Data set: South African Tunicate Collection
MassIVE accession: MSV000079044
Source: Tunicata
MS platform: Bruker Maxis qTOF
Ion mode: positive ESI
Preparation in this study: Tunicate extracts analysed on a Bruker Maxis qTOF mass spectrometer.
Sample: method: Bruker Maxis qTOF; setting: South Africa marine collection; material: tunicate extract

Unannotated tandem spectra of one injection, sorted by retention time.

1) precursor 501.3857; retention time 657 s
peakList <- data.frame(mass_to_charge = c(123.128, 169.056, 172.166, 457.332, 458.332, 463.766, 498.505, 499.350, 499.423, 499.503, 501.388),
  int = c(50, 64, 64, 101, 202, 67, 81, 137, 41, 83, 999))

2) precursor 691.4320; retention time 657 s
peakList <- data.frame(mass_to_charge = c(189.090, 205.088, 206.094, 233.081, 234.150, 251.093, 252.093, 269.105, 290.146, 308.156, 516.339, 519.288, 628.452, 631.415, 632.443, 688.475, 689.480, 691.439),
  int = c(105, 267, 86, 263, 83, 513, 83, 142, 90, 84, 128, 86, 185, 83, 106, 899, 633, 999))

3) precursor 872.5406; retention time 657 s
peakList <- data.frame(mass_to_charge = c(184.077, 326.174, 344.189, 354.178, 372.182, 390.188, 391.189, 441.296, 447.247, 483.347, 602.453, 605.408, 760.411, 812.520, 813.531, 868.089, 868.614, 872.550),
  int = c(77, 65, 146, 101, 180, 106, 79, 83, 79, 67, 68, 67, 102, 129, 115, 126, 94, 999))

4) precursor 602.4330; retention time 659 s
peakList <- data.frame(mass_to_charge = c(133.066, 161.060, 179.070, 189.055, 197.081, 207.066, 208.071, 225.077, 226.080, 433.257, 434.258, 490.312, 493.275, 494.277, 545.382, 546.384, 600.421, 602.439),
  int = c(102, 283, 348, 164, 89, 523, 86, 999, 163, 250, 88, 133, 99, 89, 345, 140, 177, 600))

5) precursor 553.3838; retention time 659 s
peakList <- data.frame(mass_to_charge = c(157.099, 175.124, 231.170, 235.156, 273.173, 343.190, 343.819, 371.107, 445.266, 494.247, 535.681, 550.432, 550.624, 551.493, 551.650),
  int = c(478, 443, 538, 399, 391, 504, 460, 373, 373, 408, 495, 564, 999, 886, 469))

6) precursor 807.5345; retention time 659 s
peakList <- data.frame(mass_to_charge = c(101.059, 165.008, 168.078, 184.074, 207.999, 333.167, 344.145, 498.334, 512.827, 606.409, 796.527, 804.575, 804.866, 805.064, 805.566, 805.627, 805.860, 807.544),
  int = c(181, 71, 87, 122, 65, 80, 65, 63, 63, 90, 74, 144, 107, 193, 210, 114, 93, 999))

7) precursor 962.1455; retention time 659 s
peakList <- data.frame(mass_to_charge = c(117.093, 213.226, 215.147, 373.163, 451.328, 565.370, 602.422, 605.407, 681.418, 797.533, 880.573, 958.570, 959.181, 959.582, 959.668, 960.159, 960.636, 962.148),
  int = c(80, 87, 88, 91, 90, 54, 54, 123, 77, 103, 56, 111, 73, 382, 208, 105, 340, 999))

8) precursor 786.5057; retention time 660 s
peakList <- data.frame(mass_to_charge = c(184.073, 254.152, 272.165, 282.148, 300.160, 318.168, 328.155, 346.163, 347.168, 364.175, 554.344, 614.363, 666.470, 674.398, 726.489, 727.491, 728.486, 786.510),
  int = c(67, 81, 42, 79, 183, 154, 61, 307, 110, 49, 72, 87, 51, 49, 248, 100, 43, 999))

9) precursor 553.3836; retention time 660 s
peakList <- data.frame(mass_to_charge = c(95.083, 117.085, 163.105, 214.144, 223.064, 225.041, 281.054, 317.883, 450.188, 467.814, 486.501, 536.437, 550.626, 551.370, 551.525, 551.628, 553.391),
  int = c(44, 30, 47, 43, 39, 28, 76, 49, 30, 33, 48, 31, 51, 104, 54, 77, 999))

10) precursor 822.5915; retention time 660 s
peakList <- data.frame(mass_to_charge = c(108.087, 117.092, 137.106, 157.118, 175.136, 184.072, 233.178, 262.191, 291.219, 349.261, 364.172, 436.323, 505.340, 582.439, 819.519, 819.855, 819.890, 820.528),
  int = c(70, 121, 72, 102, 169, 999, 232, 112, 128, 74, 83, 75, 126, 79, 123, 79, 148, 165))

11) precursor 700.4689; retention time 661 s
peakList <- data.frame(mass_to_charge = c(228.135, 246.144, 256.135, 274.147, 275.151, 292.147, 302.133, 311.297, 320.144, 528.332, 588.350, 640.446, 641.441, 697.794, 698.135, 698.463, 698.794, 700.477),
  int = c(112, 159, 183, 199, 118, 123, 114, 129, 401, 185, 199, 194, 129, 127, 128, 160, 109, 999))

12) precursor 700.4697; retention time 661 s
peakList <- data.frame(mass_to_charge = c(228.139, 256.132, 274.145, 292.153, 302.139, 320.150, 321.154, 416.206, 528.327, 529.334, 588.350, 640.452, 641.456, 697.459, 697.508, 697.790, 698.474, 700.474),
  int = c(108, 84, 153, 79, 202, 429, 147, 120, 267, 117, 126, 167, 120, 95, 70, 97, 72, 999))

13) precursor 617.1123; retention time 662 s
peakList <- data.frame(mass_to_charge = c(207.030, 223.064, 227.040, 267.176, 283.049, 297.081, 299.079, 300.067, 301.064, 315.176, 355.067, 447.300, 460.772, 600.490, 614.452, 615.439, 615.578, 617.117),
  int = c(70, 63, 70, 54, 55, 123, 94, 59, 101, 49, 49, 55, 49, 55, 54, 63, 111, 999))

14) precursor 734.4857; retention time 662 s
peakList <- data.frame(mass_to_charge = c(166.090, 184.075, 187.192, 215.143, 236.155, 253.066, 297.102, 320.150, 337.099, 360.232, 495.326, 561.340, 618.474, 622.344, 730.628, 731.509, 731.556, 732.496),
  int = c(700, 474, 412, 367, 384, 435, 418, 914, 536, 367, 384, 999, 576, 367, 423, 756, 576, 593))

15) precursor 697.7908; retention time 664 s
peakList <- data.frame(mass_to_charge = c(228.140, 256.132, 274.139, 275.153, 292.149, 302.140, 302.204, 303.147, 320.152, 321.153, 506.346, 528.324, 588.350, 589.350, 618.474, 640.454, 695.516, 697.797),
  int = c(176, 138, 171, 151, 202, 172, 139, 145, 999, 186, 160, 175, 370, 191, 190, 638, 171, 713))

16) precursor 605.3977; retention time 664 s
peakList <- data.frame(mass_to_charge = c(164.058, 195.803, 214.132, 225.078, 230.824, 264.194, 351.916, 381.306, 433.252, 435.264, 490.306, 493.272, 519.366, 602.435, 602.498, 603.454, 603.528, 605.404),
  int = c(66, 72, 97, 138, 70, 76, 67, 84, 125, 82, 70, 107, 67, 322, 92, 999, 81, 684))

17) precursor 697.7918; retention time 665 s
peakList <- data.frame(mass_to_charge = c(256.128, 274.143, 302.135, 320.148, 321.149, 361.216, 394.227, 506.343, 528.325, 584.382, 588.352, 589.359, 640.456, 641.461, 695.509, 695.812, 696.138, 697.795),
  int = c(236, 258, 210, 999, 183, 134, 109, 163, 245, 126, 249, 168, 529, 329, 142, 154, 118, 587))

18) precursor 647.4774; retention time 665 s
peakList <- data.frame(mass_to_charge = c(108.081, 173.077, 173.151, 233.117, 233.177, 240.055, 250.813, 276.845, 296.307, 302.197, 337.112, 501.312, 535.314, 641.772, 644.418, 644.520, 645.492, 647.480),
  int = c(68, 61, 46, 86, 54, 71, 68, 78, 48, 77, 54, 75, 77, 72, 56, 62, 248, 999))

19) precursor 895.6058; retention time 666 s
peakList <- data.frame(mass_to_charge = c(101.045, 115.074, 115.099, 157.120, 175.128, 184.072, 224.175, 233.171, 235.163, 278.197, 433.278, 519.357, 581.025, 701.493, 892.537, 893.123, 893.655, 895.612),
  int = c(56, 79, 59, 70, 107, 81, 64, 64, 57, 64, 74, 88, 60, 67, 104, 98, 122, 999))

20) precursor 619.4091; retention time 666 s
peakList <- data.frame(mass_to_charge = c(122.094, 124.090, 165.084, 284.858, 296.868, 325.209, 335.893, 351.749, 568.902, 608.362, 615.592, 616.448, 616.575, 617.120, 617.450, 617.605, 617.764, 619.415),
  int = c(141, 103, 116, 103, 128, 105, 108, 102, 105, 113, 111, 162, 100, 226, 229, 98, 170, 999))

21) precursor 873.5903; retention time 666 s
peakList <- data.frame(mass_to_charge = c(137.101, 167.922, 186.125, 224.177, 233.171, 280.688, 407.294, 436.220, 479.251, 519.360, 664.517, 737.485, 812.503, 870.529, 870.591, 871.123, 871.620, 873.597),
  int = c(67, 72, 84, 74, 81, 69, 106, 71, 70, 198, 70, 72, 75, 71, 72, 209, 152, 999))

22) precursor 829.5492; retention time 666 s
peakList <- data.frame(mass_to_charge = c(115.076, 157.106, 175.136, 221.127, 233.174, 335.192, 337.101, 447.284, 505.338, 519.364, 520.370, 521.367, 772.578, 776.494, 826.541, 827.066, 827.586, 829.554),
  int = c(48, 56, 63, 55, 64, 56, 53, 61, 59, 999, 250, 85, 49, 52, 59, 94, 105, 272))

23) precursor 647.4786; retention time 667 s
peakList <- data.frame(mass_to_charge = c(155.068, 192.169, 230.121, 233.175, 248.125, 279.243, 337.106, 393.344, 423.194, 424.197, 489.344, 517.335, 533.321, 627.571, 644.468, 645.456, 645.489, 647.472),
  int = c(111, 75, 79, 69, 66, 63, 114, 68, 62, 62, 84, 65, 70, 53, 107, 50, 129, 999))

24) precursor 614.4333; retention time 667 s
peakList <- data.frame(mass_to_charge = c(221.047, 221.081, 334.124, 335.223, 353.433, 372.182, 390.189, 391.192, 433.276, 498.357, 500.360, 502.314, 503.313, 612.417, 612.492, 612.576, 612.924, 614.439),
  int = c(33, 27, 31, 45, 23, 24, 172, 30, 26, 41, 23, 276, 115, 29, 23, 28, 26, 999))

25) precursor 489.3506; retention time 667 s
peakList <- data.frame(mass_to_charge = c(71.015, 95.059, 133.100, 137.093, 155.069, 161.094, 233.115, 234.123, 260.211, 265.729, 296.995, 486.115, 487.353, 487.423, 489.355),
  int = c(39, 42, 32, 34, 87, 52, 111, 27, 26, 43, 38, 26, 72, 66, 999))

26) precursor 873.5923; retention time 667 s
peakList <- data.frame(mass_to_charge = c(114.092, 117.089, 157.108, 175.134, 251.186, 291.219, 331.233, 371.266, 413.266, 445.335, 519.373, 563.839, 614.435, 794.014, 870.599, 871.128, 871.621, 873.601),
  int = c(50, 116, 51, 96, 47, 76, 54, 50, 47, 54, 69, 49, 47, 49, 48, 202, 210, 999))

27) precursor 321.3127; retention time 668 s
peakList <- data.frame(mass_to_charge = c(149.131, 181.167, 304.340, 319.129, 319.209, 319.304, 321.316),
  int = c(36, 50, 54, 42, 55, 135, 999))

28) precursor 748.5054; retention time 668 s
peakList <- data.frame(mass_to_charge = c(115.076, 157.123, 159.139, 184.074, 219.097, 375.209, 382.222, 383.943, 435.327, 519.349, 741.943, 744.624, 746.032, 746.155, 746.508, 746.832, 746.876, 748.512),
  int = c(76, 88, 121, 110, 97, 122, 89, 80, 88, 89, 94, 142, 264, 105, 282, 135, 82, 999))

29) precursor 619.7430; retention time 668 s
peakList <- data.frame(mass_to_charge = c(166.090, 177.056, 177.100, 177.170, 195.815, 233.176, 378.367, 416.055, 424.765, 497.326, 559.390, 560.413, 603.526, 616.443, 617.446, 617.903, 618.114, 619.742),
  int = c(148, 158, 148, 143, 190, 203, 145, 148, 143, 158, 205, 155, 148, 813, 225, 170, 185, 999))

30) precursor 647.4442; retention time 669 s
peakList <- data.frame(mass_to_charge = c(228.114, 260.155, 292.227, 337.105, 405.191, 406.190, 423.202, 424.206, 481.253, 483.289, 507.344, 517.319, 535.329, 536.328, 537.326, 631.078, 645.480, 647.452),
  int = c(24, 27, 24, 30, 58, 31, 123, 37, 29, 29, 24, 24, 239, 48, 31, 24, 40, 999))
